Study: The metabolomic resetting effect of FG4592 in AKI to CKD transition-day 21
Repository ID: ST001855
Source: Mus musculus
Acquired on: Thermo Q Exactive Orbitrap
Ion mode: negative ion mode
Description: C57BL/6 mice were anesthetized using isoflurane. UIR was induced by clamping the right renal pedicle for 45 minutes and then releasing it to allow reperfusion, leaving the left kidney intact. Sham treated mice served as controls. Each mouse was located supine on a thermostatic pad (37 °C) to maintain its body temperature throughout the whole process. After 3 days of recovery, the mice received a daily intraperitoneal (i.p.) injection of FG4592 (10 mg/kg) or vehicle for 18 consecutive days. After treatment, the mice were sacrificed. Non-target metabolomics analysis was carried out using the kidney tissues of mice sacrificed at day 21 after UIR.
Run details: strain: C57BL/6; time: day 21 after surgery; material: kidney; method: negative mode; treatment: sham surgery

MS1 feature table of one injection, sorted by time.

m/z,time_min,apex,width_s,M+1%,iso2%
262.026,7.50,2.9e4,4,-,-
267.063,7.50,2.9e4,5,-,-
195.077,7.50,2.2e4,46,-,-
289.045,7.51,4.3e4,4,-,-
300.972,7.51,2.9e4,4,-,-
247.155,7.52,3.1e4,11,-,-
182.009,7.52,2.6e4,8,-,-
245.093,7.53,1.4e5,5,15,-
142.068,7.53,7.2e4,5,-,-
186.059,7.53,3.5e4,5,-,-
330.204,7.54,5.4e4,4,-,-
170.832,7.54,3.8e4,46,-,-
300.019,7.54,2.4e4,4,-,-
459.094,7.57,3.1e4,3,-,-
375.132,7.58,4.4e5,4,20,-
255.089,7.58,4.0e5,4,15,-
438.128,7.58,3.6e5,4,19,-
493.068,7.58,4.1e4,3,-,-
365.003,7.58,2.9e4,10,-,-
241.073,7.58,2.2e4,4,-,-
254.013,7.58,9.1e4,5,-,-
279.019,7.58,5.2e4,5,-,-
231.932,7.58,2.4e4,62,-,-
197.049,7.59,7.5e4,5,-,-
215.877,7.59,3.9e4,87,-,-
455.099,7.60,2.8e4,5,-,-
240.124,7.60,2.6e4,12,-,-
337.040,7.61,3.9e4,3,-,-
159.102,7.64,8.6e4,48,-,-
216.124,7.65,2.2e5,4,9,-
203.002,7.66,2.0e5,5,-,-
242.140,7.66,5.1e4,6,-,-
815.937,7.66,3.8e4,5,82,-
256.156,7.67,4.2e4,4,-,-
293.017,7.67,3.7e4,4,-,-
245.140,7.68,8.9e4,6,-,-
288.182,7.69,3.0e4,7,-,-
150.041,7.69,2.4e4,26,-,-
247.963,7.70,3.9e4,151,-,-
374.222,7.71,8.2e4,4,-,-
401.241,7.72,9.7e4,4,21,-
328.083,7.72,3.0e4,4,-,-
376.219,7.72,2.7e4,3,-,-
186.113,7.74,1.6e5,6,10,-
316.152,7.74,3.0e4,3,-,-
208.918,7.74,2.4e4,3,-,-
214.108,7.74,4.7e4,5,-,-
254.140,7.75,1.4e5,4,15,-
183.004,7.75,4.2e4,9,-,-
148.039,7.75,2.2e4,12,-,-
214.145,7.76,3.2e4,12,-,-
168.835,7.77,2.7e4,55,-,-
198.113,7.78,4.1e4,11,-,-
208.098,7.78,2.3e4,30,-,-
291.858,7.79,2.4e4,69,-,-
172.829,7.79,2.3e4,93,-,-
213.879,7.80,9.2e4,146,-,-
273.146,7.81,3.9e4,3,-,-
134.895,7.81,3.0e4,7,-,-
675.274,7.81,2.3e4,2,-,-
231.124,7.81,3.6e4,4,-,-
585.223,7.81,3.2e4,5,65,-
196.061,7.82,2.7e4,8,-,-
417.120,7.83,1.9e5,5,22,-
308.126,7.83,1.4e5,5,14,-
341.125,7.85,3.9e4,3,-,-
375.961,7.86,2.7e5,4,-,-
350.939,7.86,2.5e5,4,-,-
308.971,7.86,1.1e5,4,-,-
310.968,7.86,8.6e4,4,-,-
410.894,7.86,6.6e4,4,-,-
393.891,7.86,6.5e4,3,-,-
153.868,7.86,6.0e4,15,-,-
408.897,7.86,5.9e4,4,-,-
394.930,7.86,5.3e4,4,-,-
391.894,7.86,5.2e4,4,-,-
155.865,7.86,4.0e4,17,-,-
230.997,7.86,2.2e4,3,-,-
168.988,7.87,4.8e4,7,-,-
164.926,7.87,3.1e4,23,-,-
283.085,7.87,2.8e4,18,-,-
319.134,7.88,4.8e4,4,-,-
277.123,7.88,3.6e4,6,-,-
411.090,7.88,3.0e4,3,-,-
268.156,7.89,3.5e5,5,17,-
382.130,7.89,1.7e5,4,13,-
409.093,7.89,7.1e4,4,-,-
255.089,7.89,3.0e4,4,-,-
212.979,7.89,2.7e4,10,-,-
190.897,7.91,1.2e5,6,-,-
373.116,7.91,5.8e4,4,-,-
436.112,7.91,4.7e4,4,-,-
241.073,7.91,3.8e4,4,-,-
128.016,7.91,2.3e4,6,-,-
213.025,7.92,9.3e4,63,-,-
192.894,7.92,6.9e4,5,-,-
273.146,7.93,5.0e4,2,-,-
293.017,7.93,2.4e4,4,-,-
150.041,7.93,2.2e4,7,-,-
159.055,7.94,2.8e4,12,-,-
113.988,7.95,2.3e4,52,-,-
211.082,7.95,2.2e4,189,-,-
309.102,7.95,4.5e4,9,-,-
255.161,7.95,2.8e4,18,-,-
253.018,7.97,7.1e4,4,-,-
252.010,7.97,5.0e4,3,-,-
182.009,7.97,4.7e4,10,-,-
207.012,7.97,3.4e4,4,-,-
313.121,7.97,2.2e4,6,-,-
488.161,7.98,4.5e4,4,-,-
366.156,7.98,2.4e4,2,-,-
364.141,8.00,2.5e5,4,18,-
217.976,8.00,3.9e4,6,-,-
227.878,8.01,2.3e4,4,-,-
232.865,8.02,2.8e4,6,-,-
230.868,8.03,2.3e5,6,-,-
264.074,8.03,2.2e4,3,-,-
254.140,8.04,3.4e4,5,-,-
242.989,8.04,3.0e4,5,-,-
243.081,8.07,4.2e4,4,-,-
160.039,8.08,2.1e5,4,-,-
252.034,8.09,7.9e4,3,-,-
273.171,8.10,3.8e4,9,-,-
202.000,8.11,2.6e4,4,-,-
195.066,8.11,2.2e4,32,-,-
266.140,8.13,2.7e4,6,-,-
274.892,8.13,2.5e4,28,-,-
150.000,8.14,2.3e4,20,-,-
153.091,8.15,4.2e4,4,-,-
256.156,8.15,2.4e4,6,-,-
197.081,8.16,4.1e4,6,-,-
222.059,8.17,3.3e4,4,-,-
361.151,8.17,2.5e4,5,-,-
141.055,8.19,2.4e4,50,-,-
123.055,8.19,2.2e4,13,-,-
201.113,8.21,1.0e5,8,-,-
307.131,8.22,7.2e4,3,-,-
313.121,8.23,4.9e4,7,-,-
286.167,8.23,2.8e4,10,-,-
96.959,8.23,2.3e4,20,-,-
113.059,8.23,2.2e4,17,-,-
200.129,8.24,5.3e4,5,-,-
211.097,8.24,2.2e4,20,-,-
212.002,8.26,3.0e4,5,-,-
208.061,8.26,2.4e4,12,-,-
487.307,8.27,7.0e4,3,29,32
219.124,8.27,2.4e4,7,-,-
261.071,8.28,1.5e5,4,-,-
514.326,8.28,1.2e5,4,30,-
183.092,8.28,3.8e4,4,-,-
242.140,8.28,3.8e4,5,-,-
276.128,8.29,2.6e4,21,-,-
343.213,8.30,2.2e4,49,-,-
281.140,8.31,4.9e4,12,-,-
116.034,8.32,2.5e5,121,-,-
169.086,8.32,6.2e4,7,-,-
293.064,8.32,5.7e4,4,-,-
187.133,8.32,2.3e4,39,-,-
145.013,8.32,2.3e4,62,-,-
134.024,8.33,2.4e4,33,-,-
234.974,8.35,2.2e4,3,-,-
229.053,8.37,6.5e4,4,-,-
473.146,8.38,4.1e4,2,-,-
515.087,8.38,4.0e4,5,-,-
266.090,8.38,2.2e4,34,-,-
223.097,8.39,3.0e4,3,-,-
152.045,8.39,3.0e4,50,-,-
247.155,8.40,9.8e4,7,17,-
235.954,8.40,9.3e4,57,-,-
208.097,8.41,4.1e4,6,-,-
221.082,8.42,1.1e5,15,-,-
313.932,8.42,3.5e4,82,-,-
137.023,8.43,3.0e5,101,-,-
263.129,8.43,1.2e5,5,19,-
185.081,8.43,7.6e4,314,-,-
302.198,8.43,5.8e4,10,-,-
198.113,8.43,4.4e4,7,-,-
127.002,8.43,2.6e4,116,-,-
238.870,8.43,2.5e4,14,-,-
208.054,8.43,2.4e4,110,-,-
320.151,8.44,1.0e5,4,22,-
257.176,8.44,4.9e4,13,-,-
132.011,8.44,4.0e4,160,-,-
268.156,8.44,2.8e4,5,-,-
256.156,8.45,3.6e4,3,-,-
163.003,8.45,2.5e4,100,-,-
273.171,8.47,1.1e5,7,-,-
268.029,8.47,4.7e4,3,-,-
164.046,8.47,2.5e4,9,-,-
164.009,8.48,2.7e4,5,-,-
132.065,8.48,2.4e4,88,-,-
168.029,8.48,2.3e4,26,-,-
239.129,8.48,2.2e4,7,-,-
172.040,8.49,4.5e4,12,-,-
379.162,8.49,3.7e4,3,-,-
336.149,8.49,2.5e4,3,-,-
396.152,8.50,3.4e4,3,-,-
190.050,8.50,3.2e4,13,-,-
155.009,8.50,2.3e4,117,-,-
381.121,8.50,2.2e4,2,-,-
194.067,8.51,2.2e4,65,-,-
369.133,8.52,2.2e4,4,-,-
255.053,8.52,1.1e5,3,-,-
433.115,8.52,6.7e4,4,27,-
265.029,8.52,5.8e4,4,-,-
150.041,8.52,3.4e4,11,-,-
253.050,8.54,4.8e4,4,-,-
210.113,8.54,7.2e4,5,-,-
284.080,8.54,2.9e4,2,-,-
514.326,8.55,8.4e4,3,29,-
487.307,8.55,6.3e4,3,-,-
242.083,8.56,2.4e4,2,-,-
118.021,8.56,2.2e4,21,-,-
403.127,8.56,3.2e4,3,-,-
393.098,8.56,2.7e4,2,-,-
357.121,8.57,3.8e4,3,-,-
188.100,8.57,2.3e4,37,-,-
153.066,8.57,2.3e4,39,-,-
131.034,8.58,2.5e5,139,-,-
348.149,8.58,2.2e4,3,-,-
173.117,8.59,8.5e4,71,-,-
228.160,8.59,4.2e4,12,-,-
271.156,8.59,2.4e4,17,-,-
268.029,8.59,2.2e4,2,-,-
299.198,8.60,2.9e4,3,-,-
187.087,8.61,1.8e5,4,-,-
363.019,8.62,6.9e4,4,-,-
387.240,8.62,3.7e4,7,-,-
383.212,8.62,4.8e4,4,-,-
167.836,8.62,3.2e4,39,-,-
401.219,8.62,2.5e4,8,-,-
375.132,8.62,2.4e4,3,-,-
250.018,8.63,2.3e4,38,-,-
146.081,8.63,2.2e4,25,-,-
335.024,8.63,3.5e4,4,-,-
355.141,8.64,3.0e5,4,19,-
238.913,8.64,2.8e4,160,-,-
415.198,8.65,3.9e4,9,-,-
627.410,8.65,3.0e4,4,-,-
161.913,8.65,2.5e4,53,-,-
134.895,8.65,4.6e4,6,-,-
600.392,8.65,2.3e4,2,-,-
411.240,8.66,2.3e4,13,-,-
169.833,8.69,3.2e4,39,-,-
195.066,8.69,2.3e4,51,-,-
242.140,8.70,2.7e4,11,-,-
155.034,8.70,2.2e4,54,-,-
225.113,8.71,5.2e4,55,-,-
373.151,8.71,4.5e4,3,-,-
193.061,8.71,2.2e4,62,-,-
309.102,8.72,3.0e4,7,-,-
196.910,8.72,2.8e4,85,-,-
242.052,8.72,2.4e4,57,-,-
126.038,8.72,2.3e4,17,-,-
166.993,8.72,2.2e4,51,-,-
273.171,8.73,7.2e4,15,-,-
348.149,8.73,4.2e4,3,-,-
183.102,8.73,3.5e4,20,-,-
226.966,8.74,3.3e4,135,-,-
359.187,8.74,3.1e4,3,-,-
222.113,8.75,2.8e4,5,-,-
224.056,8.75,2.8e4,5,-,-
353.155,8.75,1.5e5,3,19,-
188.035,8.75,2.7e4,52,-,-
309.171,8.76,3.1e4,23,-,-
370.232,8.77,5.1e4,17,-,-
188.092,8.77,2.5e4,79,-,-
125.899,8.77,2.2e4,9,-,-
432.225,8.78,4.9e4,16,-,-
287.024,8.78,2.8e4,3,-,-
405.206,8.78,2.3e4,15,-,-
323.126,8.79,2.8e4,3,-,-
369.229,8.80,2.2e5,16,-,-
242.078,8.80,2.5e4,39,-,-
157.061,8.80,2.2e4,25,-,-
291.001,8.81,2.4e4,5,-,-
227.129,8.82,1.4e5,15,14,-
136.998,8.84,2.0e5,111,-,-
389.059,8.84,3.8e4,4,-,-
270.172,8.84,3.7e4,4,-,-
162.076,8.84,3.3e4,23,-,-
423.033,8.84,2.7e4,3,-,-
194.066,8.84,2.5e4,24,-,-
125.899,8.84,2.5e4,10,-,-
286.167,8.88,9.5e4,5,-,-
265.145,8.88,2.7e4,148,-,-
260.097,8.88,2.4e4,2,-,-
267.161,8.89,2.3e4,14,-,-
144.029,8.89,2.3e4,14,-,-
251.104,8.90,5.1e4,4,-,-
414.214,8.90,5.0e4,5,-,-
395.165,8.90,2.9e4,4,-,-
324.966,8.90,2.8e4,2,-,-
326.963,8.90,2.2e4,2,-,-
353.155,8.91,2.2e4,2,-,-
202.090,8.92,1.3e5,3,-,-
199.036,8.92,2.2e4,11,-,-
200.129,8.93,1.2e5,4,-,-
229.144,8.93,5.5e4,18,-,-
253.145,8.93,4.5e4,8,-,-
343.225,8.93,3.5e4,3,-,-
125.899,8.93,2.8e4,5,-,-
208.054,8.93,2.2e4,33,-,-
119.024,8.94,2.5e4,105,-,-
184.097,8.94,2.3e4,3,-,-
243.160,8.95,4.1e4,25,-,-
305.161,8.95,3.0e4,5,-,-
424.199,8.95,2.4e4,3,-,-
222.113,8.95,9.9e4,7,-,-
361.203,8.95,9.1e4,4,28,-
337.039,8.95,3.3e4,4,-,-
273.135,8.95,3.1e4,7,-,-
285.089,8.95,2.6e4,4,-,-
181.086,8.96,4.0e4,10,-,-
178.087,8.97,2.2e4,67,-,-
149.987,8.98,2.3e4,71,-,-
243.124,8.99,6.1e4,7,-,-
314.124,8.99,2.5e4,7,-,-
511.173,8.99,2.5e4,2,-,-
298.167,9.00,4.3e4,5,-,-
201.022,9.00,2.9e4,4,-,-
275.187,9.00,2.8e4,6,-,-
141.923,9.01,1.8e5,6,-,-
283.156,9.01,2.7e4,7,-,-
125.899,9.01,2.3e4,4,-,-
313.120,9.01,1.1e5,10,-,-
393.217,9.01,4.1e4,4,-,-
363.178,9.01,3.1e4,9,-,-
402.996,9.01,2.5e4,25,-,-
310.932,9.01,2.2e4,59,-,-
409.224,9.02,2.9e4,5,-,-
357.240,9.03,3.8e5,4,17,-
130.050,9.03,2.8e5,651,-,-
420.236,9.03,2.3e5,4,17,-
411.109,9.03,3.9e4,4,-,-
457.166,9.03,2.9e4,4,-,-
242.944,9.04,3.4e4,160,-,-
421.137,9.04,3.1e4,4,-,-
270.172,9.04,2.8e4,9,-,-
257.176,9.04,2.4e4,9,-,-
986.810,9.04,2.4e4,2,-,-
300.182,9.04,1.0e5,10,-,-
375.132,9.04,5.1e4,5,-,-
343.213,9.04,2.6e4,14,-,-
224.129,9.06,1.9e5,5,14,-
431.230,9.07,2.3e4,3,-,-
174.055,9.08,6.3e4,4,-,-
241.145,9.08,5.3e4,19,-,-
120.011,9.08,2.7e4,5,-,-
141.923,9.09,2.7e5,5,-,-
255.161,9.09,3.3e4,11,-,-
180.989,9.09,7.3e4,13,-,-
383.212,9.09,6.3e4,5,-,-
212.129,9.09,2.8e4,10,-,-
414.214,9.10,4.2e4,4,-,-
241.054,9.10,2.5e4,2,-,-
183.076,9.10,2.3e4,33,-,-
401.089,9.10,3.2e4,3,-,-
240.994,9.11,2.9e4,3,-,-
349.003,9.12,6.8e4,5,-,-
198.113,9.12,2.2e4,4,-,-
213.088,9.13,2.9e4,165,-,-
189.076,9.13,3.6e4,30,-,-
125.899,9.13,3.1e4,8,-,-
124.039,9.14,3.5e5,207,-,-
244.986,9.14,1.4e5,12,-,-
406.022,9.14,4.9e4,5,-,-
132.055,9.14,2.8e4,84,-,-
389.032,9.14,2.4e4,3,-,-
88.011,9.14,2.2e4,40,-,-
189.030,9.14,2.7e4,143,-,-
447.188,9.15,3.9e4,5,-,-
316.123,9.15,2.3e4,4,-,-
157.061,9.15,2.2e4,17,-,-
606.246,9.16,1.6e5,3,63,-
245.049,9.16,7.3e4,4,-,-
229.054,9.16,6.6e4,6,-,-
275.097,9.16,4.7e4,6,-,-
295.104,9.16,2.7e4,27,-,-
465.146,9.18,1.1e5,3,19,-
117.054,9.18,7.1e4,339,-,-
371.006,9.18,2.2e4,33,-,-
197.118,9.18,2.2e4,22,-,-
211.082,9.19,2.2e4,27,-,-
316.213,9.19,4.7e4,9,-,-
294.139,9.19,4.1e4,4,-,-
355.141,9.20,6.2e4,3,-,-
201.149,9.20,2.6e4,43,-,-
377.086,9.21,2.7e4,39,-,-
369.229,9.22,1.6e5,9,26,-
235.097,9.22,2.7e4,6,-,-
432.225,9.22,2.5e4,9,-,-
152.001,9.22,2.3e4,25,-,-
315.175,9.23,8.4e4,3,-,-
607.254,9.24,2.4e5,4,68,-
337.039,9.24,5.1e4,4,-,-
269.140,9.24,4.7e4,5,-,-
347.244,9.24,3.4e4,7,-,-
270.172,9.24,3.3e4,5,-,-
327.016,9.25,2.2e4,28,-,-
